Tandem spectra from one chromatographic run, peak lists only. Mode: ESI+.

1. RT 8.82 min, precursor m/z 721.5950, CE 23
184.073:0.02
202.078:0.01
228.967:0.01
721.594:1.00

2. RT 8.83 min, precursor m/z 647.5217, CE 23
264.268:0.01
647.521:1.00

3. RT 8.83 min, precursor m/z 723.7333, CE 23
146.982:0.48
228.959:1.00
228.972:0.65
283.706:0.43
346.136:0.55
361.275:0.61
366.783:0.47
599.501:0.83
664.454:0.49

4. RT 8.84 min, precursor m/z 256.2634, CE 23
256.263:1.00

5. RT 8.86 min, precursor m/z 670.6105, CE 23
670.609:1.00

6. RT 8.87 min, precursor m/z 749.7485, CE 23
88.112:0.27
152.011:0.14
184.073:1.00
202.066:0.26
228.969:0.44
336.234:0.15
573.558:0.14
621.181:0.14
630.612:0.17
703.480:0.14

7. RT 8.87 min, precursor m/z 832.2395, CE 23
184.073:0.15
221.084:0.15
239.095:0.13
281.051:0.14
299.062:0.25
355.070:1.00
359.028:0.08
415.037:0.14
429.089:0.13
503.108:0.08

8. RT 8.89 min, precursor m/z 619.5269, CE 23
619.527:1.00

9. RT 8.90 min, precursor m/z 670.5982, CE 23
670.610:1.00

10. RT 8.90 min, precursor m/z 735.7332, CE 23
93.078:0.05
158.119:0.05
184.073:1.00
185.077:0.12
202.089:0.09
228.963:0.12
240.988:0.05
302.860:0.06
351.968:0.05
602.912:0.06

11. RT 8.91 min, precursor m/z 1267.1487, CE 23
228.970:0.02
670.609:1.00
671.613:0.07

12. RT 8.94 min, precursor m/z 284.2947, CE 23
284.294:1.00

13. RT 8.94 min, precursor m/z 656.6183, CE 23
83.991:0.14
222.867:0.15
228.959:0.31
228.974:0.27
262.253:0.34
264.268:0.65
290.285:0.13
416.251:0.14
638.625:0.30
656.628:1.00

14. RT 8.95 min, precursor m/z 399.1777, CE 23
57.070:0.01
116.107:0.02
127.112:0.01
134.117:0.02
228.966:0.01
380.352:0.01
381.355:0.01
399.178:1.00

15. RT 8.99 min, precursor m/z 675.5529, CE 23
262.252:0.01
675.552:1.00

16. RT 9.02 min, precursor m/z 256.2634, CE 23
256.263:1.00

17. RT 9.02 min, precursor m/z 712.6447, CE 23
84.890:0.52
139.860:0.43
228.958:0.96
228.972:1.00
558.436:0.51
631.168:0.48
712.635:0.62

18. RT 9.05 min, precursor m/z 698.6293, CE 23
102.128:0.10
221.084:0.03
228.969:0.06
239.094:0.04
253.183:0.03
295.103:0.06
343.707:0.03
369.122:0.04
584.950:0.03
698.622:1.00

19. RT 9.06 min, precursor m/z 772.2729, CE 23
149.045:0.05
184.073:1.00
221.084:0.28
225.043:0.08
228.968:0.05
239.095:0.31
295.103:0.32
299.062:0.14
313.115:0.07
369.122:0.32

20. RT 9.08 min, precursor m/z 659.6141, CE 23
116.848:0.01
125.876:0.01
133.086:0.01
202.078:0.06
228.965:0.03
390.777:0.01
474.311:0.01
508.976:0.01
567.951:0.01
659.613:1.00

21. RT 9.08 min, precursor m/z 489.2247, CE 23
100.115:0.01
118.915:0.01
202.078:0.07
203.085:0.01
273.230:0.01
369.407:0.01
377.187:0.02
400.986:0.01
433.251:0.03
489.225:1.00

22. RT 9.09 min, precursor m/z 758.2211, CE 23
184.073:1.00
221.085:0.11
239.095:0.10
281.051:0.23
299.062:0.54
355.069:0.31
359.029:0.19
415.037:0.30
429.089:0.37
503.107:0.39

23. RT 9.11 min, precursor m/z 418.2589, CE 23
126.107:0.66
164.862:0.66
228.971:1.00
313.717:0.68

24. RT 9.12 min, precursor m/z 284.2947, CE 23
284.294:1.00

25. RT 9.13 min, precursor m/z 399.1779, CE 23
57.070:0.01
81.070:0.01
116.107:0.02
127.112:0.01
134.118:0.02
228.959:0.01
380.355:0.01
381.355:0.01
399.178:1.00

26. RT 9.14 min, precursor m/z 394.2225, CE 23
185.095:0.48
198.235:0.51
228.957:0.85
228.972:1.00
267.782:0.51
272.092:0.53

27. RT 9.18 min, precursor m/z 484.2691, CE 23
89.060:0.07
113.922:0.05
133.086:0.10
171.893:0.05
207.239:0.06
263.760:0.05
365.996:0.05
399.179:0.08
467.358:0.08
484.274:1.00

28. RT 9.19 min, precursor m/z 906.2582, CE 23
221.084:0.25
225.042:0.10
239.095:0.21
281.051:0.12
299.062:0.25
341.017:0.14
355.069:0.93
359.028:0.29
429.088:1.00
837.681:0.10

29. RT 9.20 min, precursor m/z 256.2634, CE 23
256.263:1.00

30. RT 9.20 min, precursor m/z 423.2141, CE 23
61.913:0.01
131.010:0.01
184.064:0.01
228.963:0.04
423.214:1.00

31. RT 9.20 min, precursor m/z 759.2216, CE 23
184.073:1.00
281.051:0.10
299.061:0.25
300.062:0.14
359.028:0.10
416.035:0.10
429.088:0.10
430.089:0.12
503.109:0.08
504.107:0.15

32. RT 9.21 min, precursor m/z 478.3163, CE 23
131.097:0.64
228.960:1.00
247.763:0.65
287.292:0.62
291.190:0.58
338.245:0.55

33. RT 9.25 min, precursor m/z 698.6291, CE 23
102.128:0.02
200.062:0.01
221.085:0.01
228.963:0.01
561.290:0.01
654.607:0.01
698.623:1.00

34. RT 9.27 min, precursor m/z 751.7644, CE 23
88.112:1.00
140.185:0.32
165.090:0.27
228.961:0.44
314.915:0.33
516.242:0.28
540.860:0.29
566.487:0.34
632.634:0.47
639.845:0.32

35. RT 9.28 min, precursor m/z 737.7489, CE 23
123.056:0.49
171.145:0.46
171.161:0.44
183.164:0.48
228.959:1.00
228.972:0.86
239.251:0.47
251.957:0.45
419.459:0.47
578.399:0.50

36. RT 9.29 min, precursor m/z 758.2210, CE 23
184.073:1.00
221.084:0.19
281.051:0.34
299.062:0.71
355.070:0.26
359.028:0.28
415.036:0.34
429.088:0.43
503.107:0.39
672.626:0.47

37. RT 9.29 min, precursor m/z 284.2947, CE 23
284.294:1.00

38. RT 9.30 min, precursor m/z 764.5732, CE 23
85.101:0.04
88.978:0.05
102.128:1.00
114.094:0.03
184.073:0.11
439.521:0.03
522.025:0.03
551.327:0.05
607.390:0.19
663.452:0.27

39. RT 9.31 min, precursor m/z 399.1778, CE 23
57.070:0.01
81.070:0.01
116.107:0.01
127.112:0.01
134.117:0.02
155.143:0.01
380.352:0.01
381.353:0.01
399.177:1.00

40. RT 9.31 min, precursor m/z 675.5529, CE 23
264.268:0.02
675.552:1.00

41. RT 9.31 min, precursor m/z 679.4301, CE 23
212.114:0.02
264.269:0.04
265.272:0.04
511.242:1.00
567.305:0.29
588.468:0.02
623.368:0.04

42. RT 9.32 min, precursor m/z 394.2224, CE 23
122.074:0.60
128.873:0.61
214.157:0.57
228.964:1.00
233.179:0.66
268.868:0.71
285.816:0.60

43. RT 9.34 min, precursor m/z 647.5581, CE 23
647.558:1.00

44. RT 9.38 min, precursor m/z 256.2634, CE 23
256.263:1.00

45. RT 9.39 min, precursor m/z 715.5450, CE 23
90.977:0.03
228.965:0.15
292.707:0.03
329.243:0.03
363.287:0.15
429.276:0.03
448.204:0.03
647.557:1.00
648.564:0.04
715.545:0.69

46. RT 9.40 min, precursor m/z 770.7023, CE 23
102.128:0.80
138.994:0.13
184.073:1.00
215.025:0.13
228.961:0.29
228.973:0.16
389.270:0.13
434.929:0.12
575.668:0.14
631.853:0.12

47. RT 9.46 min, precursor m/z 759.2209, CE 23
184.073:1.00
281.052:0.14
299.062:0.33
300.062:0.23
355.070:0.13
356.070:0.14
359.027:0.14
416.037:0.18
430.089:0.17
504.107:0.26

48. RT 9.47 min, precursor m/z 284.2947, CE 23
284.294:1.00

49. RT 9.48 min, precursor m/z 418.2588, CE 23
58.030:0.82
116.136:0.91
116.896:0.94
201.216:0.91
274.067:1.00
324.973:0.76
410.023:0.82

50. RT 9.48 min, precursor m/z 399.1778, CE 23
57.070:0.01
81.070:0.01
116.107:0.01
127.112:0.01
134.118:0.02
228.967:0.01
380.352:0.01
381.354:0.01
399.178:1.00

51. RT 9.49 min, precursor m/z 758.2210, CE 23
184.073:1.00
221.085:0.17
239.095:0.15
281.051:0.42
299.062:0.87
355.069:0.40
359.028:0.27
415.036:0.47
429.088:0.61
503.107:0.38

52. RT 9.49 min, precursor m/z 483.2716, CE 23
89.060:1.00
103.111:0.51
107.967:0.65
234.893:0.48
399.176:0.96
422.317:0.54
472.863:0.47

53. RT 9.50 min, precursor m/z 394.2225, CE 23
64.991:0.62
228.963:1.00
303.929:0.67
336.760:0.66
356.054:0.59

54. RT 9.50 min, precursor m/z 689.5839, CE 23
88.044:0.03
123.901:0.03
127.125:0.03
202.066:0.04
228.961:0.07
264.268:0.03
303.099:0.03
305.245:0.17
561.923:0.03
689.582:1.00

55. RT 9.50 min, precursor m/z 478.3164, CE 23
58.912:0.75
94.086:0.70
129.825:0.78
135.892:1.00
194.227:0.95
194.855:0.85
263.754:0.83
390.100:0.82
422.779:0.98

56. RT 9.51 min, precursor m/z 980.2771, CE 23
221.084:0.45
239.095:0.35
281.051:0.40
299.062:0.88
341.017:0.20
355.070:1.00
359.029:0.36
415.037:0.36
429.088:0.88
503.107:0.32

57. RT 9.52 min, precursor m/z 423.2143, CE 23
73.957:0.01
89.060:0.02
161.989:0.01
228.968:0.02
242.023:0.01
338.402:0.01
403.155:0.01
423.214:1.00

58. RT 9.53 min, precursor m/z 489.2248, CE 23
61.041:0.01
66.990:0.01
97.041:0.01
202.078:0.07
228.957:0.01
228.970:0.02
377.188:0.03
400.986:0.01
433.251:0.03
489.225:1.00

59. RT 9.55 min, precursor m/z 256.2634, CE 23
256.263:1.00

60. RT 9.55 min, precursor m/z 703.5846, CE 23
184.073:0.04
202.078:0.01
228.969:0.01
703.583:1.00

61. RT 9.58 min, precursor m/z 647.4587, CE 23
441.291:0.01
647.458:1.00

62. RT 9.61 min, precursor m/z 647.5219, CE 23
441.291:0.20
647.518:1.00

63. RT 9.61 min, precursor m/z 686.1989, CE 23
221.085:0.13
228.962:0.16
355.069:0.29
356.071:0.16
357.068:0.33
361.027:0.20
429.088:0.52
430.089:0.41
431.086:1.00
643.587:0.13

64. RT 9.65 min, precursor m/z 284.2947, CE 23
284.294:1.00

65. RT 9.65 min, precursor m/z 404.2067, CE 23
66.915:0.93
78.038:0.95
94.009:1.00
144.823:0.93
299.241:0.96
404.209:0.98

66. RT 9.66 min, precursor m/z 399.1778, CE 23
57.070:0.01
116.107:0.01
127.112:0.01
134.118:0.01
380.353:0.01
381.356:0.01
399.178:1.00

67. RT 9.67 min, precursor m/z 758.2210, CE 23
184.073:0.86
221.084:0.15
239.095:0.22
281.051:0.43
299.061:1.00
355.069:0.52
359.028:0.38
415.036:0.47
429.089:0.70
503.108:0.60

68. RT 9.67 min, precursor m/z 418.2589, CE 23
64.029:0.32
85.106:0.33
114.008:0.34
180.047:0.33
228.969:1.00
231.912:0.32

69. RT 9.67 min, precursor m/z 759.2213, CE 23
184.073:1.00
281.051:0.14
299.061:0.31
300.062:0.13
355.070:0.13
356.071:0.14
416.037:0.16
430.090:0.19
503.108:0.13
504.109:0.22

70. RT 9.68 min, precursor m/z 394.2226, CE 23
228.960:1.00
349.750:0.76
382.395:0.93

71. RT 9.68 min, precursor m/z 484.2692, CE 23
112.961:0.05
157.059:0.05
175.033:0.05
228.971:0.10
399.177:0.06
458.151:0.05
467.358:0.08
484.275:1.00

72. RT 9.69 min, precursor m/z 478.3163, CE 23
61.934:0.54
137.841:0.45
228.957:0.75
228.970:1.00
366.198:0.55
414.389:0.59
430.158:0.59

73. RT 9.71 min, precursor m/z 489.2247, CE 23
82.927:0.01
101.132:0.01
120.849:0.01
228.964:0.01
234.857:0.01
353.023:0.01
377.188:0.03
433.251:0.03
489.225:1.00

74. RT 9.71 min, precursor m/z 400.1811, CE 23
92.093:0.02
103.860:0.01
161.953:0.01
179.041:0.02
201.170:0.02
228.971:0.02
400.181:1.00

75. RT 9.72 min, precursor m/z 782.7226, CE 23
102.128:0.84
107.885:0.08
184.073:1.00
195.095:0.07
228.970:0.13
231.819:0.07
599.500:0.33
704.443:0.08
723.493:0.49
724.491:0.12

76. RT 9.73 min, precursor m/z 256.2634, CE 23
256.263:1.00

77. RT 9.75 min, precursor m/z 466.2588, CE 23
103.038:0.47
228.957:0.94
228.972:1.00
274.700:0.54
447.149:0.60

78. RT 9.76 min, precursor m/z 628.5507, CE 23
228.972:1.00
250.839:0.43
566.565:0.48

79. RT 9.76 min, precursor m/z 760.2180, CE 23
184.073:1.00
281.052:0.03
299.061:0.06
300.063:0.02
301.059:0.02
355.070:0.03
357.067:0.02
429.089:0.03
431.089:0.03
505.108:0.04

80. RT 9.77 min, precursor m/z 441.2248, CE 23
78.074:0.01
133.825:0.01
153.032:0.01
216.032:0.01
228.966:0.02
265.820:0.01
309.093:0.01
396.794:0.01
441.224:1.00

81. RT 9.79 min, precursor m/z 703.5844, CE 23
184.073:0.03
202.078:0.01
703.584:1.00

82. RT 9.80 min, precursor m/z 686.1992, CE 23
202.078:0.29
355.070:0.37
356.071:0.17
357.068:0.38
359.029:0.23
361.028:0.22
429.089:0.37
430.090:0.32
431.087:1.00
686.208:0.19

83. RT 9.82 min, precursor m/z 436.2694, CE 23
120.039:0.20
154.859:0.18
161.025:0.17
202.078:1.00
216.926:0.19
228.964:0.42
409.795:0.16

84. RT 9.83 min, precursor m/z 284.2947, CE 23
284.294:1.00

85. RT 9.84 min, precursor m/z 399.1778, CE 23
57.070:0.01
116.107:0.01
127.112:0.01
128.115:0.01
134.117:0.02
228.957:0.01
228.972:0.01
380.351:0.01
381.355:0.01
399.178:1.00

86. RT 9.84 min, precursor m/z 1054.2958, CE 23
149.045:0.13
221.084:0.36
239.095:0.25
281.050:0.27
299.061:0.56
355.070:1.00
359.028:0.23
415.036:0.21
429.088:0.39
503.110:0.13

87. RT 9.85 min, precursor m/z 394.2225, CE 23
94.076:0.32
142.919:0.33
228.964:1.00
372.215:0.37

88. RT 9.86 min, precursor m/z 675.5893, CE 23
75.085:0.01
85.020:0.01
177.112:0.01
187.124:0.01
191.229:0.01
211.955:0.01
228.965:0.03
596.941:0.01
644.682:0.01
675.589:1.00

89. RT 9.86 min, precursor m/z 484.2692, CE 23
89.060:0.06
107.967:0.07
133.086:0.06
227.175:0.06
228.963:0.15
290.219:0.06
383.281:0.07
399.178:0.15
452.875:0.06
484.275:1.00

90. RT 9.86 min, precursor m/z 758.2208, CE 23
149.045:0.20
184.073:0.81
281.051:0.48
299.062:1.00
341.019:0.19
355.070:0.46
359.029:0.51
415.037:0.57
429.089:0.71
503.108:0.61

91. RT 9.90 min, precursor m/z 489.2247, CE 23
88.932:0.01
158.869:0.01
162.106:0.01
190.084:0.01
228.964:0.01
237.771:0.01
377.188:0.02
433.251:0.03
489.225:1.00

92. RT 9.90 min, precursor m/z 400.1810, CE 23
63.986:0.01
116.107:0.02
132.957:0.02
134.117:0.02
135.936:0.01
202.066:0.03
299.204:0.01
348.704:0.02
376.683:0.02
400.181:1.00

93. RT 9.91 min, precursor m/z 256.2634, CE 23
256.263:1.00

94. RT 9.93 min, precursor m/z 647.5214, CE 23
441.292:0.16
647.518:1.00

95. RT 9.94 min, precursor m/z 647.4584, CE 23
441.290:0.01
647.458:1.00

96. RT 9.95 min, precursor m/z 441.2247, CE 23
148.022:0.01
150.843:0.01
228.958:0.01
228.970:0.01
374.851:0.01
391.731:0.01
411.137:0.01
441.224:1.00

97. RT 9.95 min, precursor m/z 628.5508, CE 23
71.050:0.64
85.110:0.63
146.134:0.63
146.891:0.59
228.960:0.68
228.971:1.00
415.253:0.78

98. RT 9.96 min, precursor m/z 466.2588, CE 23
64.018:0.84
89.018:0.92
252.235:0.99
286.094:1.00

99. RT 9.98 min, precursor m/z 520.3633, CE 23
80.027:0.31
82.083:0.31
170.035:0.33
204.245:0.28
228.965:1.00
258.723:0.32
295.274:0.34

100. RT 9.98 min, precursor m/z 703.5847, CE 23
87.982:0.01
90.975:0.01
133.086:0.01
184.073:0.15
197.156:0.01
228.965:0.01
255.211:0.01
469.327:0.01
482.774:0.01
703.583:1.00

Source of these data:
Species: Homo sapiens
Mass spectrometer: Thermo Orbitrap Exploris 240
Study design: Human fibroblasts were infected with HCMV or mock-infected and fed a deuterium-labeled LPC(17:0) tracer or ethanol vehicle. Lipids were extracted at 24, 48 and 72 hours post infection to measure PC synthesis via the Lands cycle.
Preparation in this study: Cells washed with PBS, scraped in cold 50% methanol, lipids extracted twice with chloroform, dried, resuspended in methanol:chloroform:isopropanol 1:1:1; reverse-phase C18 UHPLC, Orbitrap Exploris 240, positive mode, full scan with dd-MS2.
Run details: strain: HFF-hTERT fibroblasts; material: cultured fibroblast cells; time: 24 hours post infection; treatment: HCMV infection (TB40/E-GFP)
Project: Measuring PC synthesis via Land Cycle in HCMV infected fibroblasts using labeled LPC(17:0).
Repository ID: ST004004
